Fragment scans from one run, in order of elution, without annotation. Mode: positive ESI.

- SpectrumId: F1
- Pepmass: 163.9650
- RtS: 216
#Peak m/z	INTENSITY
88.9550	31
98.0104	25
100.9400	21
106.9650	35
115.9703	63
116.9690	16
120.0835	18
122.0983	24
123.0148	17
124.9755	100
125.9724	39
127.9412	28
133.9798	86
134.0105	20
134.9808	21
138.9321	16
138.9532	17
142.9854	31
143.9902	37
152.9532	25
154.9865	20
163.9652	20

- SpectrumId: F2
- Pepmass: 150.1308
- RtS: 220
#Peak m/z	INTENSITY
80.9659	8
94.0768	5
98.9861	7
103.0544	5
105.0591	9
116.9343	7
118.0762	6
118.9674	5
119.0716	5
120.0823	42
121.0822	12
122.0543	5
132.0846	5
133.9645	5
134.0975	51
134.9398	5
135.1043	100
136.1091	19
137.1137	6
138.0913	6
148.1172	6
150.1285	13

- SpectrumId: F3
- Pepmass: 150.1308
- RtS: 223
#Peak m/z	INTENSITY
90.0498	9
99.9805	6
103.0564	6
106.0660	5
107.0806	5
108.0821	8
110.9791	7
116.9327	15
120.0811	26
121.0822	6
124.0166	7
134.0981	74
134.9422	9
135.1055	100
136.1086	20
137.9229	4
150.1286	23

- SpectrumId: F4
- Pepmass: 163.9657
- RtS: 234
#Peak m/z	INTENSITY
89.9573	17
97.9592	68
104.0101	16
106.9637	17
107.0704	16
115.9705	19
116.9666	20
117.0756	16
120.0813	18
122.9971	21
124.9743	50
133.9803	100
134.0121	20
134.0958	15
134.9799	18
136.9477	21
140.0320	15
142.9865	18
145.0188	15
152.9575	16
162.1169	19
163.9626	29

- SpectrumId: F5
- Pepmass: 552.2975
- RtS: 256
#Peak m/z	INTENSITY
111.0484	15
121.9598	15
184.0739	100
229.0750	13
249.1882	19
277.1786	34
286.9457	16
307.0721	15
323.2377	14
339.2093	15
357.8739	16
368.1341	14
372.9725	13
390.4527	21
390.9208	18
392.4175	14
400.9034	13
408.8683	20
430.9824	15
451.9933	15
508.0061	17
516.7317	13

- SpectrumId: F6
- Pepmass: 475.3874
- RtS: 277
#Peak m/z	INTENSITY
149.0438	17
207.0701	81
208.0706	15
223.0625	100
225.0718	16
259.9164	17
268.9450	15
286.9454	16
309.2133	17
320.8839	17
359.8491	15
360.8540	15
377.2932	14
377.9158	17
396.9203	15
405.0500	16
408.8881	16
414.9589	18
425.4020	19
431.9576	16
448.8421	19
473.3162	67

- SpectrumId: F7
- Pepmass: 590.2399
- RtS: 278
#Peak m/z	INTENSITY
147.1244	10
176.9888	8
181.1753	7
195.0054	13
208.0012	10
277.1754	22
278.1850	8
297.1653	7
349.1937	11
352.2210	11
383.2464	18
405.2260	100
406.2313	14
423.2322	25
424.8400	8
427.2924	12
441.8078	9
489.1915	9
503.2094	18
504.1896	8
576.3554	10
590.2431	11

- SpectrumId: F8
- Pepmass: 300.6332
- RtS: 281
#Peak m/z	INTENSITY
107.0844	37
109.1018	47
181.0307	23
187.0983	23
197.1205	24
226.1188	31
230.1196	26
232.1299	32
234.1115	23
235.1242	35
239.9353	29
244.1336	100
247.7326	22
252.1148	35
253.1369	60
255.1293	32
264.1431	22
266.1187	29
281.1164	30

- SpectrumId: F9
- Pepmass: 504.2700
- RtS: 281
#Peak m/z	INTENSITY
109.1025	4
150.0490	4
153.0773	3
162.0237	6
165.1652	4
171.0663	4
180.0547	3
235.1754	4
238.1727	4
341.1891	4
345.0622	3
349.9518	3
409.3472	3
418.9619	4
459.2359	4
468.2443	6
477.7750	5
481.8728	3
486.2479	12
487.2505	8
488.2853	7
504.2642	100

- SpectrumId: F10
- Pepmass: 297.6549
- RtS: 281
#Peak m/z	INTENSITY
105.0720	49
108.0945	59
133.1024	57
170.0993	61
171.1257	50
186.0780	52
189.9172	58
190.9306	50
198.0576	54
204.1222	48
225.7767	53
236.9581	52
243.7635	52
244.1326	100
245.1302	56
254.1353	48
276.9643	53
278.9044	93

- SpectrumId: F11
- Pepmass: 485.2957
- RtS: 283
#Peak m/z	INTENSITY
158.9784	47
192.9680	50
210.1251	60
326.1422	44
332.9049	48
337.2546	65
338.2567	100
347.0278	43
351.1104	54
354.8268	44
388.8892	55
389.0772	55
389.1400	50
391.8733	51
399.3705	46
405.1701	45
412.2878	99
419.8542	46
430.3005	61
442.3181	47
446.7112	44
460.8790	53

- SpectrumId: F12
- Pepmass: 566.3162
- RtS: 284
#Peak m/z	INTENSITY
128.9810	17
137.0572	20
179.1133	16
181.1218	17
184.0731	98
185.0776	16
203.1800	20
231.1741	17
249.1877	16
277.1815	100
278.1860	25
309.2100	17
351.2166	43
355.2358	16
364.2066	18
365.2187	21
424.4833	21
427.7534	17
448.9014	18
461.0075	22
467.8309	18
510.2917	17

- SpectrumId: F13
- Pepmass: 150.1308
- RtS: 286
#Peak m/z	INTENSITY
91.0564	4
93.0700	3
94.0671	6
100.9900	4
103.0543	4
105.0703	5
106.0661	7
110.9750	4
117.0003	4
117.0703	4
118.0674	4
120.0828	23
121.0849	4
122.0543	3
134.0972	58
134.9466	3
135.1053	100
136.1095	17
136.9407	4
150.1284	15

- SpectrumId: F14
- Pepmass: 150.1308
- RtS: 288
#Peak m/z	INTENSITY
59.9903	5
93.0711	7
94.0662	4
106.0661	5
108.0842	4
118.0813	4
120.0832	27
121.0855	5
121.1042	4
122.0961	5
122.9486	4
123.1053	5
124.0788	4
125.9859	4
132.0778	6
134.0984	56
134.9428	6
135.1054	100
135.1299	4
136.0247	5
136.1067	19
148.1154	5

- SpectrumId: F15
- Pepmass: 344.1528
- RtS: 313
#Peak m/z	INTENSITY
121.1107	24
130.9995	28
135.1177	38
147.0311	56
156.0382	100
158.0689	21
159.0003	52
166.0821	21
168.0550	24
182.0969	29
189.0105	21
201.0056	22
219.0499	22
228.0602	56
237.0622	40
240.2392	21
258.9613	23
263.1235	66
291.8852	20
293.0560	40
296.9205	22
344.1495	46

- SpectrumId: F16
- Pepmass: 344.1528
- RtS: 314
#Peak m/z	INTENSITY
131.0033	24
147.0281	42
156.0383	100
158.9988	52
165.0423	20
182.0361	32
182.0979	23
191.0409	38
195.1415	26
215.0229	21
228.0567	66
229.0582	20
237.0685	25
237.1509	21
240.2375	22
242.2347	23
263.1211	40
282.8674	21
289.1375	32
293.0567	24
342.2691	22
344.1500	21

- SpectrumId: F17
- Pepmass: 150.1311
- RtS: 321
#Peak m/z	INTENSITY
91.0563	7
92.0532	5
94.0651	4
94.0786	4
103.0557	4
106.0687	4
107.0597	5
107.0719	9
107.0864	9
108.0812	5
116.9302	4
118.0638	4
119.0743	6
120.0811	22
121.0873	10
134.0985	72
134.9474	4
135.1056	100
136.1081	9
137.1130	4
138.0935	4
150.1295	15

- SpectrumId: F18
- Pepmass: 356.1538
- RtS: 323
#Peak m/z	INTENSITY
98.9762	22
127.0414	33
147.0351	47
156.0376	100
158.9981	26
161.0781	20
170.9944	27
184.0907	21
194.0969	29
195.9097	20
210.0474	21
219.0179	25
228.0588	71
230.9312	20
275.1222	85
276.8865	28
289.8808	22
293.0541	42
295.1960	40
311.0626	43
313.1450	27
356.1519	51

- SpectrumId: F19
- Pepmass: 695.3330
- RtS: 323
#Peak m/z	INTENSITY
95.0619	6
134.0912	5
218.1040	7
313.1982	6
335.1383	7
356.6513	5
421.1318	5
423.1558	7
433.2120	8
440.2657	8
461.8539	5
475.2944	6
515.5425	6
521.7699	6
533.2195	5
533.2734	14
542.0423	6
579.7574	6
588.8397	7
648.3736	5
693.4619	10
695.3247	100

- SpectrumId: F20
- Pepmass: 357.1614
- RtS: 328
#Peak m/z	INTENSITY
97.0298	12
98.9763	11
105.0714	12
131.0054	16
147.0309	46
156.0375	51
158.9986	23
195.1060	12
219.0142	13
219.0577	42
228.0570	56
261.0275	21
275.1233	14
276.1309	100
279.0403	12
293.0550	22
311.0641	16
315.1619	24
331.2660	11
335.0620	13
337.8839	11
349.2635	11

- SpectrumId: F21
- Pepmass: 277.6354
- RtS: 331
#Peak m/z	INTENSITY
91.0288	38
104.1096	46
125.0023	57
139.0306	61
152.9501	46
159.0436	29
162.9337	66
166.0667	39
170.9597	43
180.9525	43
181.0271	100
184.0728	61
193.9452	53
194.9092	36
194.9359	38
204.9190	45
205.0529	30
212.9464	34
216.9834	30
229.9130	34
234.9606	50
240.0984	45

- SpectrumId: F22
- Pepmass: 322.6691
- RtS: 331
#Peak m/z	INTENSITY
104.1107	54
134.9452	33
162.9498	100
179.1450	71
180.9587	61
181.0292	35
184.0755	54
198.9675	49
214.9394	54
221.9177	33
240.1011	63
246.0908	60
260.9055	33
267.1270	36
273.0994	37
275.1434	34
282.9010	33
284.1173	33
286.1496	76
289.9130	40
297.9196	34
299.8989	33

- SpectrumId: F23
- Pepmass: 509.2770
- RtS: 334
#Peak m/z	INTENSITY
141.9959	7
150.1270	10
179.1478	6
203.0534	6
278.0450	6
290.1232	6
311.1763	8
332.2264	9
338.8647	7
346.2609	6
347.2187	7
350.3800	8
361.9703	6
363.4219	7
382.8687	7
397.0989	8
398.1387	6
433.0753	6
438.9554	7
456.9868	7
461.1698	7
509.2697	100

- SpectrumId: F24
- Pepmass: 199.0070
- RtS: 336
#Peak m/z	INTENSITY
114.0941	38
120.0487	23
120.9539	22
122.9516	65
123.9547	18
124.9494	15
130.9686	17
138.9537	77
139.9474	22
140.9593	41
148.9731	15
150.9549	25
150.9769	15
156.9614	51
157.9614	16
158.9731	100
159.9704	32
160.9733	17
161.9584	17
168.9678	19
174.9730	69
176.9811	34

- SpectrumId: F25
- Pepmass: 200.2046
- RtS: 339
#Peak m/z	INTENSITY
97.9435	16
101.9491	14
103.9554	15
116.1087	15
117.9321	14
117.9645	15
120.9530	28
121.0296	18
121.9554	17
122.9502	100
128.1112	14
128.9630	18
130.9663	14
140.9613	67
148.9753	28
150.9544	17
156.9659	39
158.9709	64
160.9014	15
168.9679	28
174.9707	26
176.9853	47

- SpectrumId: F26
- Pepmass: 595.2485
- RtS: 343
#Peak m/z	INTENSITY
112.9961	15
158.9953	37
185.0126	14
191.0295	10
199.0270	19
201.0093	14
203.0188	14
203.0516	10
219.0207	32
275.0493	49
293.0546	100
294.0627	13
309.0455	14
311.0658	38
312.0229	10
312.0580	16
313.1483	50
314.1492	17
331.1615	12
332.1647	12
387.1843	14
533.2778	10

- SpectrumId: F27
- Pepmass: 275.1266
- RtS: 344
#Peak m/z	INTENSITY
98.9754	18
105.0703	17
110.0116	11
111.0221	16
114.0145	15
118.0284	18
119.0193	15
119.0868	14
123.0215	14
131.0031	100
132.0059	14
133.1053	14
147.0318	38
149.0124	31
156.0370	71
157.0423	16
158.9959	11
173.0142	18
177.0063	20
194.9334	11
203.0247	13
217.0450	12

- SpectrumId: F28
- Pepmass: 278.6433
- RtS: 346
#Peak m/z	INTENSITY
91.0545	12
104.1094	29
112.9928	51
125.0019	72
130.0275	9
139.0359	16
149.0683	9
154.9422	9
162.9496	23
165.0400	9
166.0678	14
167.0392	15
174.9436	10
175.0826	9
180.9604	18
181.0273	19
184.0745	100
198.9639	12
210.9678	11
222.0239	14
228.9806	9
240.0998	58

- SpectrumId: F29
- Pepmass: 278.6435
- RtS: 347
#Peak m/z	INTENSITY
104.1093	64
105.0703	39
112.9918	44
125.0016	74
131.0012	30
135.9458	38
136.9920	19
154.9428	27
161.0326	20
162.9472	45
177.0174	30
180.9549	29
181.0294	41
184.0756	100
185.0769	27
210.9655	28
212.9277	25
216.9724	29
237.0162	20
239.9512	22
240.1018	67
241.1062	32

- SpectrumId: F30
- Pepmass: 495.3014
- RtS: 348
#Peak m/z	INTENSITY
97.0292	20
99.0118	13
105.0728	47
107.0843	24
109.0296	24
118.0769	14
119.0878	51
127.0413	22
128.0447	22
133.1014	27
134.1073	13
149.0948	17
149.1354	29
161.1342	41
175.1477	17
184.0753	100
185.0767	15
186.0779	14
259.2078	17
333.2453	24
374.8926	15
406.2491	14

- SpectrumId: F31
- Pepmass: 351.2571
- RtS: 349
#Peak m/z	INTENSITY
105.0711	100
117.0756	38
119.0859	53
129.0730	36
131.0866	56
133.1022	61
135.1151	49
143.0880	48
145.1002	55
147.1196	87
149.1348	36
158.1114	25
161.1365	28
163.1520	26
171.1173	49
173.1346	28
175.7835	23
189.1326	23
199.1467	26
215.1876	46
241.1946	56
315.1620	32

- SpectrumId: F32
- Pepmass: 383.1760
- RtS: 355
#Peak m/z	INTENSITY
118.0314	12
132.0058	16
142.9984	10
147.0334	11
156.0360	45
158.9965	31
173.0318	10
191.0332	21
200.0475	22
221.1214	35
228.0319	12
228.0571	44
237.0669	28
261.0321	13
291.0459	12
293.0552	11
295.1993	11
302.1458	100
304.1390	18
311.0634	15
367.1973	24
383.1727	67

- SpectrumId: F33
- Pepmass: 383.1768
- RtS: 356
#Peak m/z	INTENSITY
131.0046	14
147.0314	20
156.0370	34
158.9969	12
191.0422	12
200.0435	11
201.0079	15
209.0465	8
219.0156	10
219.0533	20
221.1195	29
228.0569	34
237.0647	18
261.0283	9
293.0572	21
295.1939	10
302.1454	100
303.1458	18
311.0618	10
313.2086	16
341.1728	12
367.1908	21

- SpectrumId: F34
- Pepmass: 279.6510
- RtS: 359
#Peak m/z	INTENSITY
86.0925	39
104.1066	49
105.0682	35
112.9915	91
125.0015	58
144.9900	36
150.0367	34
162.9441	41
167.9078	35
181.0266	46
184.0732	100
192.9556	55
198.9693	58
208.0014	55
210.0876	61
214.9295	42
222.8554	37
225.1041	35
240.0990	82
244.0251	36
248.9618	36
257.9341	41

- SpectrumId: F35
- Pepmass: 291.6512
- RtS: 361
#Peak m/z	INTENSITY
104.1086	32
109.0649	14
112.9913	37
125.0017	24
158.0387	19
159.0536	16
162.9467	28
166.0654	18
173.0343	16
180.9581	24
181.0268	23
184.0754	100
193.0558	23
199.9018	14
208.0117	15
210.9732	17
211.9957	14
224.1040	14
240.1014	72
241.0975	23
255.1259	16
281.8942	14

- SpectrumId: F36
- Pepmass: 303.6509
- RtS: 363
#Peak m/z	INTENSITY
104.1070	29
112.9924	23
125.0015	54
136.9331	12
139.0049	13
146.1066	13
162.9497	44
166.0640	16
180.9553	16
181.0251	32
182.0341	14
184.0754	77
210.9740	15
212.2388	20
212.2684	16
215.0581	13
240.1024	100
241.0986	12
259.9294	14
263.9330	13
271.0905	15
277.0074	12

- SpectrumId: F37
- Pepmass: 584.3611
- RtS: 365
#Peak m/z	INTENSITY
104.1083	12
367.1971	7
368.1974	5
481.2547	7
503.1858	4
525.2823	100
526.2835	36
527.2878	6
531.2594	3
562.3768	5

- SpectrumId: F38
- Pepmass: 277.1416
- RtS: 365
#Peak m/z	INTENSITY
97.0292	21
98.9768	16
101.0107	19
107.0863	18
109.0249	32
110.0125	18
110.9750	17
112.9930	19
118.0285	31
131.0031	100
135.1140	13
140.9849	15
147.0331	27
149.0128	34
156.0376	87
157.0397	15
161.1286	17
177.0138	16
191.0223	15
194.9390	17
203.0281	16
217.0376	15

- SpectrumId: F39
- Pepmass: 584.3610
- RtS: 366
#Peak m/z	INTENSITY
104.1091	5
300.6769	3
367.1954	7
368.1913	9
392.1928	3
425.2645	5
481.2615	13
482.2563	3
503.1815	4
525.2816	100
525.8181	4
526.2883	28
527.2844	7
528.3082	5
550.3316	6
562.3738	7
563.3804	4

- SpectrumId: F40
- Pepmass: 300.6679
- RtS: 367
#Peak m/z	INTENSITY
97.9710	16
104.1087	100
105.0706	18
112.9910	21
130.0478	20
131.0038	20
131.0892	37
132.1035	70
150.0832	17
162.9486	24
166.0359	19
174.0728	17
178.1102	39
179.0387	18
184.0745	32
192.9592	27
212.9168	21
216.0603	17
234.1360	61
240.0268	33
240.0979	18
260.0514	17

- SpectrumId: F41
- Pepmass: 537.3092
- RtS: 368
#Peak m/z	INTENSITY
104.1086	12
132.1051	9
178.1108	10
184.0741	11
185.0481	11
258.1265	12
289.9339	9
303.0578	9
312.2520	11
320.9772	10
361.1913	11
367.1996	11
385.2640	9
386.8437	10
390.3589	10
396.0811	10
401.8250	12
416.4123	13
418.9625	10
454.9774	10
458.0006	9
537.3030	100

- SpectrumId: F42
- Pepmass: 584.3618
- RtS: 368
#Peak m/z	INTENSITY
105.1133	18
146.1068	12
173.0007	14
184.0717	58
203.1739	12
310.8539	20
362.3193	13
369.2251	15
369.4416	13
400.1020	16
423.6560	13
449.0707	14
477.1669	15
481.2428	19
509.5284	17
513.3405	12
514.3016	12
517.2211	15
525.2866	100
526.2885	33
562.3807	14
563.4056	13

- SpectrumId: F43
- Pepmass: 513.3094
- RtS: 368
#Peak m/z	INTENSITY
103.0404	67
104.1096	67
132.1031	72
154.1554	72
158.9636	61
161.1314	100
185.0454	72
199.0141	63
203.0576	79
225.9535	85
259.0674	73
295.1862	85
326.8692	79
333.1344	64
333.9085	75
345.0553	87
359.2498	76
367.0890	96
367.8367	89
375.8380	100
376.9190	89
448.5184	72

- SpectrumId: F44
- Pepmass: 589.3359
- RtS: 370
#Peak m/z	INTENSITY
146.9847	25
185.0860	12
240.1016	17
241.1060	9
313.2621	11
335.1898	9
387.2928	17
392.8360	9
407.2585	12
409.2641	25
467.8919	10
499.2209	12
523.7728	10
527.2857	10
531.2422	13
531.2827	9
533.2630	100
534.2671	14
535.2592	9
545.2402	10
548.4747	13
589.3288	9

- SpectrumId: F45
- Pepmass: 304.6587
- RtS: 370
#Peak m/z	INTENSITY
104.1082	43
112.0174	22
112.9931	80
121.0210	23
125.0017	66
136.9341	29
139.0298	21
152.0139	19
154.9420	20
162.9506	41
166.0610	21
181.0286	25
184.0740	98
185.0723	20
220.9999	24
224.1054	27
240.1015	100
255.0023	20
263.9064	20
266.1249	27
281.8904	20
282.9147	20

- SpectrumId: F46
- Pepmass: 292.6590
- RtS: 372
#Peak m/z	INTENSITY
104.1090	39
107.0914	17
112.9933	28
123.1202	28
124.9994	82
134.9467	24
136.9341	23
162.9457	40
175.0299	19
181.0297	26
184.0769	100
204.0428	16
213.9274	18
233.1110	17
240.1011	65
241.1041	26
247.1037	19
252.8934	16
254.1165	45
256.1299	17
258.0464	16
268.9454	17

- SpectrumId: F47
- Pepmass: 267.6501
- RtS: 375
#Peak m/z	INTENSITY
104.1096	41
112.9948	100
118.9218	25
121.0235	21
131.0018	48
132.0079	22
136.9313	41
138.9368	25
142.0268	23
162.9496	65
166.0608	52
176.9015	22
180.9579	46
184.0738	91
192.9626	37
198.9668	42
210.9687	36
240.0345	23
240.9357	25
242.9447	22
244.0347	34
259.0189	21

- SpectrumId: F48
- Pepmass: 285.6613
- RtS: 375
#Peak m/z	INTENSITY
104.1087	70
112.9911	45
125.0071	27
131.0027	48
146.9980	24
163.0237	30
173.9310	25
174.9692	28
184.0766	100
185.0830	25
187.0185	24
192.9583	45
198.9644	25
210.9691	62
222.0246	25
224.1052	27
228.9690	28
240.9295	28
241.2262	27
243.9103	26
260.9189	31
263.9167	24

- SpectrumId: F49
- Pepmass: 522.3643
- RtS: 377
#Peak m/z	INTENSITY
184.0746	100
185.0793	10
236.1513	22
237.1496	4
433.2866	7
504.3812	3

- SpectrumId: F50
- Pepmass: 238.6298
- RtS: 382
#Peak m/z	INTENSITY
97.9670	4
102.9278	10
118.9223	37
122.9131	4
136.9324	100
138.9308	7
140.9259	5
154.9437	23
163.1532	4
164.9630	4
170.9177	4
172.9539	15
174.9469	7
175.9547	6
176.9621	11
184.9556	6
192.9593	7
193.9658	13
194.9734	5
204.9331	5
210.9642	9
231.0033	9

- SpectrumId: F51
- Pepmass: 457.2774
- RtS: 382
#Peak m/z	INTENSITY
146.0003	4
176.9932	11
195.0049	4
266.2834	5
284.2957	6
364.9718	4
399.2259	11
417.2380	100
418.2384	5
433.2006	6
451.2124	7

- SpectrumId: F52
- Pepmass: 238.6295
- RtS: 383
#Peak m/z	INTENSITY
101.9522	10
108.9985	8
118.9210	39
124.0122	10
136.0734	9
136.9328	100
137.9360	10
138.9261	9
140.9289	9
143.9925	10
151.9163	9
154.9431	40
157.9788	9
172.9520	15
172.9899	9
174.9481	15
176.9631	14
192.9585	15
194.9595	9
198.9737	8
228.9755	16
230.9971	10

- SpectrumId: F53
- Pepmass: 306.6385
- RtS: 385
#Peak m/z	INTENSITY
104.1061	16
107.0878	15
109.1003	13
112.9932	20
117.0704	12
124.9995	15
136.9314	100
154.9429	45
162.9438	19
166.0600	14
172.9521	25
174.9482	13
184.0742	48
192.9577	93
195.9662	17
210.9701	44
211.9655	23
213.9834	14
228.9789	40
240.1003	39
243.1277	12
246.9873	14

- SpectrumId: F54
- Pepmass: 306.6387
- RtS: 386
#Peak m/z	INTENSITY
105.0723	49
109.1030	20
125.0010	47
130.0296	21
136.9310	83
138.9344	22
154.9470	26
166.0612	31
172.9554	31
181.0291	32
184.0754	62
191.0708	22
192.9606	100
194.9720	20
195.9683	50
197.0254	20
210.9721	61
240.0979	82
244.0222	23
259.9934	22
297.9995	35
303.1750	21

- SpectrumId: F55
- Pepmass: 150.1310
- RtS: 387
#Peak m/z	INTENSITY
106.0679	5
118.0688	5
119.0745	4
120.0820	16
121.0857	5
122.0980	3
134.0984	50
135.1061	100
136.1080	16
150.1282	14

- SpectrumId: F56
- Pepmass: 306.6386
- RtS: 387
#Peak m/z	INTENSITY
104.1056	19
123.0854	21
124.9972	20
136.9321	100
143.0936	19
170.9153	21
181.0253	41
184.0731	21
197.9064	20
208.1394	19
210.9700	24
211.9900	18
212.2375	18
215.9315	25
228.9779	59
252.8741	26
261.1532	21
263.9075	21
270.1606	18
286.0327	21
300.9717	20
303.1958	21

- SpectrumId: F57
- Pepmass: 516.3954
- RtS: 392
#Peak m/z	INTENSITY
104.1082	46
117.9602	14
132.1042	15
203.0573	13
233.0166	15
234.0719	13
244.0347	13
262.0867	13
282.1451	18
294.9260	14
325.0901	14
339.0737	16
353.2704	14
367.0313	15
375.8914	19
379.3178	14
398.3413	14
422.3661	12
443.8264	13
456.7274	13
484.4669	14
516.3882	100

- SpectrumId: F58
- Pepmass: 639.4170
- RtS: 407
#Peak m/z	INTENSITY
105.1132	15
208.1108	15
218.9749	14
248.2153	18
301.0927	22
323.9179	16
343.8507	12
354.8796	17
372.2080	20
384.2095	22
408.8441	14
443.8265	13
457.2082	14
507.7190	20
531.8281	14
540.8847	18
542.3019	13
559.0815	19
574.0024	16
593.2136	14
595.3288	17
639.4126	100

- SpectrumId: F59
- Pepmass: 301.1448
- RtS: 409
#Peak m/z	INTENSITY
91.0536	18
104.1090	33
112.9943	29
121.0209	17
136.9328	45
139.0306	17
154.9442	30
162.9493	67
180.9554	41
184.0743	100
192.9638	23
198.8903	17
200.9980	17
210.9679	41
212.9270	17
221.0056	19
232.9072	17
236.9335	17
240.0283	17
250.0717	28
254.9434	18
275.1558	27

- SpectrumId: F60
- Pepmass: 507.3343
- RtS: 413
#Peak m/z	INTENSITY
152.0229	10
163.1102	16
176.0714	9
188.9231	12
199.0280	12
259.1239	11
267.0558	11
342.9216	10
354.8311	9
367.1459	11
367.3300	11
373.8726	11
396.1085	9
397.8254	14
400.8997	11
401.8526	11
420.8544	9
438.8432	11
447.2588	10
453.0815	12
505.3006	10
507.3297	100

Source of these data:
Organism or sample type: Acropora yongei
Mass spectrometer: maXis
Method: C18 UPLC, positive ESI, maXis Q-TOF
Material: coral tissue extract
Extract: 70% methanol
Data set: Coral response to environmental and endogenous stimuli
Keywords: coral, bleaching, growth, ontogeny
Accession: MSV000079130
